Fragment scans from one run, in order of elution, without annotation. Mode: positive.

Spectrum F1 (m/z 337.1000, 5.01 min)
strong (>30%): 337.1046
medium (5-30%): 209.1326 227.1439 319.2413
weak (<5%): 64.0687 67.9659 142.9032 234.0471 254.0091 275.7552

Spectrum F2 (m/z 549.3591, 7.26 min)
strong (>30%): 549.3592
medium (5-30%): 88.9064 104.1071 110.0206 120.9663 176.9933 184.0740 207.9987 250.7764 341.3058 461.2663 462.2707
weak (<5%): 131.1384

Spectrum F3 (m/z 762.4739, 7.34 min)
strong (>30%): 335.1670
medium (5-30%): 184.0739 333.1486 334.1581
weak (<5%): 99.0001 186.1424 337.2737 588.9114

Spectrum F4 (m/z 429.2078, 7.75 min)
strong (>30%): 429.2081
medium (5-30%): 413.1785 414.1813
weak (<5%): 246.7680 301.1381 308.1323 309.1386 321.2402 324.1631 330.8482 356.1542 397.1514 401.8699 412.1848 412.2432

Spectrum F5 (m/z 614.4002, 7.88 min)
strong (>30%): 334.1590
medium (5-30%): 55.9349 275.0711 277.0887 278.0962 291.1027 295.0997 330.1284 332.1440 335.1642
weak (<5%): 72.9375 90.9482 108.9585 151.9767 165.9711 183.9828 255.0686 256.0746

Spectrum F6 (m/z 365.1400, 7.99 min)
strong (>30%): 365.1368
medium (5-30%): 102.9658 126.0554 144.0655 173.8819 196.0258 204.0887 345.8519

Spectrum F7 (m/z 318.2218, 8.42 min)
strong (>30%): 318.2222
medium (5-30%): 117.9594 135.9700
weak (<5%): 57.0704 69.0621 112.1387 115.9048 159.1536

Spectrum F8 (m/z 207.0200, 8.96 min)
strong (>30%): 115.9643 133.9749
medium (5-30%): 116.9725 165.1138 184.0018
weak (<5%): 156.9913 165.9914

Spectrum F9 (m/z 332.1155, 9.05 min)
strong (>30%): 196.9747 214.9854 219.9909 238.0013
medium (5-30%): 91.0545 168.9792 240.2690
weak (<5%): 58.0656 186.9900 197.9781 220.9946

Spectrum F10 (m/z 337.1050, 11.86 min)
strong (>30%): 218.8692 337.1048
medium (5-30%): 204.8890 225.2701 308.9012
weak (<5%): 60.0476 221.8329 297.1037

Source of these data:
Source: Mus musculus
Acquired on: Q Exactive
Method: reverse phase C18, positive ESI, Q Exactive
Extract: methanol-water (1:1)
Title: ABX 3D Mouse Plates 1-16
MassIVE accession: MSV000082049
